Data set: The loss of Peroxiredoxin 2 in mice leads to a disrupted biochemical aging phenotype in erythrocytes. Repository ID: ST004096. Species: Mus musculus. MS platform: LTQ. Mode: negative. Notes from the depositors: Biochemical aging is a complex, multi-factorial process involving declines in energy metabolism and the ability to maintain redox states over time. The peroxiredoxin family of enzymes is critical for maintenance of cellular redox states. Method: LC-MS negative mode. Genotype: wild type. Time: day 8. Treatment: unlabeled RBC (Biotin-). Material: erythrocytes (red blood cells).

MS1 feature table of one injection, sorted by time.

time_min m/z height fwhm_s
4.44 234.2 1.5e3 6
4.44 331.7 1.4e3 12
4.45 347.3 9.0e3 2
4.45 156.2 3.2e3 13
4.45 471.9 2.1e3 2
4.45 489.6 1.8e3 2
4.45 361.9 1.3e4 2
4.45 239.1 9.9e3 3
4.45 431.8 6.4e3 2
4.45 262.2 4.0e3 3
4.45 286.1 3.3e3 4
4.45 240.1 3.0e3 5
4.45 515.7 2.9e3 3
4.45 216.2 2.2e3 17
4.45 361.1 2.1e3 3
4.45 263.2 1.8e3 3
4.45 453.8 1.7e3 4
4.45 338.6 1.5e3 4
4.45 472.2 1.5e3 6
4.46 331.9 4.2e3 4
4.46 363.2 3.3e3 4
4.46 537.7 3.1e3 3
4.46 577.8 2.3e3 3
4.46 372.2 2.2e3 3
4.46 302.2 1.8e3 9
4.46 529.5 1.7e3 2
4.47 342.4 2.1e3 8
4.48 344.9 3.0e3 4
4.48 398.3 1.9e3 7
4.48 477.8 1.6e3 9
4.48 341.0 1.5e3 5
4.48 492.7 1.5e3 3
4.48 376.4 1.4e3 3
4.49 330.6 4.4e3 12
4.49 328.6 3.2e3 5
4.49 441.9 2.1e3 2
4.49 351.1 1.7e3 4
4.49 437.3 1.4e3 3
4.49 657.7 1.4e3 3
4.50 274.6 2.7e3 5
4.50 345.4 2.3e3 5
4.50 523.8 2.3e3 4
4.50 466.8 2.2e3 3
4.50 414.9 2.0e3 6
4.50 478.6 1.7e3 3
4.50 358.1 1.7e3 2
4.50 436.7 1.7e3 4
4.50 459.2 1.7e3 5
4.50 610.6 1.5e3 6
4.50 404.8 1.5e3 3
4.51 333.7 3.5e3 3
4.51 474.7 2.1e3 9
4.51 558.9 1.6e3 3
4.51 450.9 1.5e3 3
4.51 482.3 1.4e3 5
4.51 586.1 1.4e3 5
4.51 681.9 1.4e3 3
4.51 485.1 1.4e3 3
4.51 419.3 2.5e3 3
4.51 385.7 2.2e3 3
4.51 434.8 2.0e3 6
4.51 463.8 1.8e3 5
4.51 373.6 1.7e3 3
4.51 488.7 1.7e3 3
4.51 622.7 1.5e3 7
4.51 585.5 1.4e3 5
4.51 393.2 1.4e3 3
4.52 293.1 6.3e3 2
4.52 528.3 2.2e3 4
4.52 308.5 2.2e3 4
4.52 441.7 2.1e3 2
4.52 350.4 2.1e3 5
4.52 395.1 1.8e3 3
4.52 359.1 1.6e3 5
4.52 501.6 1.5e3 1
4.52 480.9 1.4e3 5
4.53 457.2 1.4e4 2
4.53 268.1 2.7e3 2
4.53 287.1 2.2e3 3
4.53 471.4 1.7e3 4
4.53 540.6 1.7e3 5
4.53 461.9 1.7e3 5
4.53 454.4 1.5e3 10
4.53 251.8 1.4e3 5
4.54 641.2 2.7e3 3
4.54 484.5 2.5e3 7
4.54 591.4 1.9e3 3
4.54 530.7 1.9e3 4
4.54 553.5 1.7e3 2
4.54 542.9 1.4e3 7
4.54 442.5 1.4e3 6
4.54 688.4 1.4e3 5
4.55 311.2 1.0e4 3
4.55 329.0 4.3e3 4
4.55 384.9 2.7e3 12
4.55 341.3 2.3e3 2
4.55 352.5 1.5e3 7
4.55 424.2 1.5e3 3
4.55 493.2 1.5e3 5
4.55 487.8 1.5e3 5
4.55 406.6 1.4e3 7
4.55 351.5 1.4e3 4
4.55 578.1 3.2e3 5
4.55 417.9 3.1e3 12
4.55 300.4 2.7e3 5
4.55 462.8 2.3e3 5
4.55 469.0 2.2e3 4
4.55 438.0 2.2e3 5
4.55 412.7 2.2e3 6
4.55 307.3 1.8e3 6
4.55 480.0 1.8e3 8
4.55 424.6 1.7e3 12
4.55 467.2 1.7e3 5
4.55 397.2 1.6e3 9
4.55 470.4 1.6e3 13
4.55 448.7 1.6e3 3
4.56 174.3 1.2e4 3
4.56 407.3 1.0e4 2
4.56 416.8 2.9e3 11
4.56 524.4 2.7e3 4
4.56 518.5 2.3e3 2
4.56 409.7 1.9e3 6
4.56 490.7 1.9e3 4
4.56 432.5 1.8e3 6
4.56 548.3 1.6e3 7
4.56 392.5 1.6e3 3
4.56 514.5 1.5e3 8
4.56 412.2 1.5e3 5
4.56 438.6 1.4e3 6
4.56 429.7 1.4e3 5
4.57 118.2 6.2e3 12
4.57 458.3 2.8e3 4
4.57 514.1 2.6e3 5
4.57 705.9 1.8e3 4
4.57 416.1 1.7e3 4
4.57 348.9 1.6e3 5
4.58 370.6 2.5e3 9
4.58 433.9 2.2e3 9
4.58 398.6 2.1e3 2
4.58 705.0 2.1e3 1
4.58 337.0 1.8e3 2
4.58 347.0 1.7e3 10
4.58 476.0 1.6e3 11
4.58 581.2 1.4e3 5
4.58 316.5 4.8e3 6
4.58 242.3 4.3e3 25
4.58 333.4 3.0e3 5
4.58 472.9 2.1e3 3
4.58 501.2 1.4e3 5
4.58 427.9 1.4e3 13
4.59 122.4 1.1e4 5
4.59 356.5 4.6e3 4
4.59 239.1 4.6e3 5
4.59 301.1 3.2e3 5
4.59 673.9 2.9e3 3
4.59 562.4 2.3e3 2
4.59 331.5 2.3e3 8
4.59 309.0 2.1e3 3
4.59 460.3 2.1e3 6
4.59 378.6 2.0e3 5
4.59 439.9 1.9e3 5
4.59 427.5 1.9e3 5
4.59 566.3 1.8e3 3
4.59 591.4 1.8e3 2
4.59 396.4 1.6e3 4
4.59 615.9 1.5e3 2
4.59 354.6 1.5e3 4
4.59 478.9 1.4e3 5
4.60 314.3 2.8e3 5
4.60 672.9 2.7e3 5
4.60 343.0 2.6e3 7
4.60 336.1 2.2e3 6
4.60 423.6 2.0e3 6
4.60 612.9 1.8e3 2
4.60 491.2 1.8e3 3
4.60 421.7 1.7e3 10
4.60 381.4 1.7e3 5
4.60 822.4 1.5e3 6
4.60 535.1 1.4e3 2
4.60 520.7 1.4e3 3
4.61 268.4 2.9e3 6
4.61 315.0 2.7e3 1
4.61 429.2 2.6e3 5
4.61 345.1 2.6e3 4
4.61 262.2 2.2e3 6
4.61 358.6 2.0e3 5
4.61 546.6 1.9e3 4
4.61 367.5 1.9e3 10
4.61 609.3 1.6e3 4
4.61 492.6 1.6e3 4
4.61 540.9 1.6e3 7
4.61 418.5 6.9e3 7
4.61 144.3 6.5e3 11
4.61 432.9 2.9e3 3
4.61 357.5 2.4e3 2
4.61 343.2 2.2e3 10
4.61 371.1 2.1e3 6
4.61 360.9 2.1e3 3
4.61 551.3 2.0e3 3
4.61 435.1 1.7e3 2
4.61 590.4 1.6e3 7
4.61 627.7 1.5e3 3
4.61 642.8 1.4e3 2
4.61 611.8 1.4e3 9
4.62 328.6 4.5e3 8
4.62 859.0 4.1e3 3
4.62 247.1 2.2e3 7
4.62 374.5 2.1e3 2
4.62 500.7 1.9e3 5
4.62 396.1 1.9e3 18
4.62 489.9 1.6e3 5
4.62 573.0 1.6e3 4
4.62 761.5 1.6e3 3
4.62 387.5 1.5e3 5
4.62 695.4 1.4e3 5
4.62 323.4 1.4e3 4
4.62 384.1 1.4e3 3
4.63 329.6 3.6e3 8
4.63 506.7 2.0e3 8
4.63 520.3 1.7e3 4
4.63 620.4 1.6e3 6
4.63 510.6 1.5e3 4
4.63 465.4 1.5e3 3
4.64 315.0 3.4e3 7
4.64 524.3 2.9e3 4
4.64 392.6 2.9e3 15
4.64 394.7 2.0e3 8
4.64 459.9 1.6e3 4
4.64 555.1 1.5e3 3
4.64 685.7 1.5e3 3
4.64 377.0 6.3e3 2
4.64 338.6 4.1e3 4
4.64 673.3 4.0e3 3
4.64 188.2 3.1e3 9
4.64 399.0 2.8e3 9
4.64 587.0 2.3e3 4
4.64 315.4 2.0e3 5
4.64 411.3 1.6e3 3
4.64 633.3 1.5e3 4
4.64 287.5 1.4e3 6
4.65 250.4 5.7e3 4
4.65 156.4 3.8e3 2
4.65 490.6 2.1e3 4
4.65 498.4 1.9e3 3
4.65 524.8 1.8e3 3
4.65 446.9 1.7e3 4
4.65 336.5 1.7e3 4
4.65 619.4 1.6e3 4
4.65 350.4 1.5e3 4
4.65 413.3 1.5e3 7
4.65 621.6 1.4e3 3
4.65 461.8 1.4e3 7
4.65 608.8 1.4e3 2
4.66 264.4 3.7e3 18
4.66 270.3 3.5e3 12
4.66 265.2 3.5e3 8
4.66 386.9 3.0e3 5
4.66 476.6 2.1e3 13
4.66 425.9 1.9e3 7
4.66 388.6 1.8e3 6
4.66 263.0 1.7e3 5
4.66 414.2 1.6e3 6
4.66 646.8 1.6e3 3
4.66 373.6 1.5e3 4
4.66 448.0 1.5e3 2
4.66 518.6 1.5e3 3
4.66 266.4 8.5e3 3
4.66 371.8 2.8e3 8
4.66 397.4 2.6e3 11
4.66 441.5 2.5e3 4
4.66 415.1 1.7e3 5
4.66 639.2 1.7e3 6
4.66 494.6 1.5e3 7
4.66 401.9 1.5e3 12
4.66 719.4 1.4e3 4
4.67 329.1 5.2e3 11
4.67 323.2 2.1e3 4
4.67 415.6 2.0e3 4
4.67 234.2 1.9e3 13
4.67 540.5 1.9e3 7
4.67 448.8 1.8e3 4
4.67 435.6 1.6e3 1
4.67 755.6 1.6e3 5
4.67 627.3 1.4e3 4
4.67 563.0 1.4e3 2
4.68 289.0 1.0e4 2
4.68 273.0 3.6e3 4
4.68 501.7 2.6e3 8
4.68 476.9 1.4e3 7
4.68 431.1 1.4e3 3
4.69 217.1 3.1e3 9
4.69 376.6 2.6e3 3
4.69 308.4 2.4e3 15
4.69 405.6 2.3e3 3
4.69 478.5 1.9e3 2
4.69 562.5 1.9e3 3
4.69 353.5 1.8e3 8
4.69 583.6 1.4e3 5
4.69 432.8 2.6e3 12
4.69 586.4 2.4e3 4
4.69 630.5 2.4e3 3
4.69 431.5 2.1e3 6
4.69 435.9 1.9e3 4
4.69 460.9 1.8e3 18
4.69 526.5 1.8e3 4
4.69 546.2 1.8e3 5
4.69 608.6 1.6e3 3
4.69 534.0 1.4e3 3
4.70 330.7 7.3e3 4
4.70 524.1 6.9e3 3
4.70 418.4 5.6e3 12
4.70 168.1 4.3e3 54
4.70 504.3 3.3e3 2
4.70 332.4 1.7e3 6
4.70 404.4 1.5e3 4
4.70 380.2 1.5e3 4
4.71 370.7 3.2e3 14
4.71 518.3 2.0e3 7
4.71 482.6 2.0e3 15
4.71 458.9 1.7e3 9
4.71 564.3 1.7e3 6
4.71 492.6 1.5e3 9
4.71 695.2 1.4e3 4
4.71 575.3 1.4e3 8
4.72 192.2 4.8e3 4
4.72 372.8 4.6e3 12
4.72 436.8 3.7e3 4
4.72 542.0 1.6e3 10
4.72 488.0 1.5e3 9
4.72 552.3 1.5e3 4
4.72 375.1 1.5e4 2
4.72 400.2 3.5e3 8
4.72 366.6 2.1e3 7
4.72 406.8 1.8e3 6
4.72 459.6 1.8e3 4
4.72 258.4 1.7e3 12
4.72 547.1 1.6e3 4
4.72 429.4 1.6e3 6
4.72 514.6 1.4e3 7
4.72 382.6 1.4e3 8
4.73 242.5 7.9e3 9
4.73 350.7 2.9e3 12
4.73 339.4 2.6e3 15
4.73 456.0 2.2e3 9
4.73 356.1 2.1e3 7
4.73 358.9 1.9e3 3
4.73 463.1 1.8e3 3
4.73 407.9 1.6e3 4
4.73 449.7 1.6e3 4
4.73 328.0 1.5e3 2
4.74 288.4 2.5e3 5
4.74 640.9 2.5e3 3
4.74 592.3 2.2e3 4
4.74 508.8 2.0e3 4
4.74 518.9 1.8e3 3
4.74 468.4 1.8e3 9
4.74 477.9 1.7e3 9
4.74 516.7 1.7e3 5
4.74 352.5 1.7e3 4
4.74 481.3 1.6e3 7
4.74 585.5 1.5e3 6
4.74 503.6 1.4e3 8
4.75 316.5 4.5e3 16
4.75 790.8 3.0e3 1
4.75 373.9 2.6e3 3
4.75 474.4 2.3e3 9
4.75 651.3 2.1e3 2
4.75 332.9 1.8e3 4
4.75 361.0 1.5e3 3
4.75 535.0 1.4e3 8
4.75 392.9 3.0e3 7
4.75 804.2 1.8e3 4
4.75 447.9 1.8e3 3
4.75 464.7 1.6e3 3
4.75 471.5 1.5e3 5
4.75 451.7 1.4e3 7
4.76 122.3 1.2e4 7
4.76 334.6 7.4e3 27
4.76 591.9 3.2e3 3
4.76 634.4 2.1e3 3
4.76 324.4 1.6e3 6
4.76 781.3 1.5e3 6
4.76 438.8 1.5e3 4
4.76 401.8 1.4e3 3
4.77 418.0 3.5e3 3
4.77 395.9 2.3e3 7
4.77 476.4 2.0e3 3
4.77 412.6 1.8e3 7
4.77 411.5 1.8e3 4
4.77 677.5 1.5e3 1
4.77 485.6 1.5e3 3
4.77 600.4 1.5e3 4
4.78 446.5 2.5e3 16
4.78 430.3 1.8e3 7
4.78 428.4 1.6e3 4
4.78 370.1 1.6e3 6
4.78 537.8 1.5e3 5
4.78 556.0 1.4e3 6
4.78 524.3 3.3e3 3
4.78 402.7 2.2e3 3
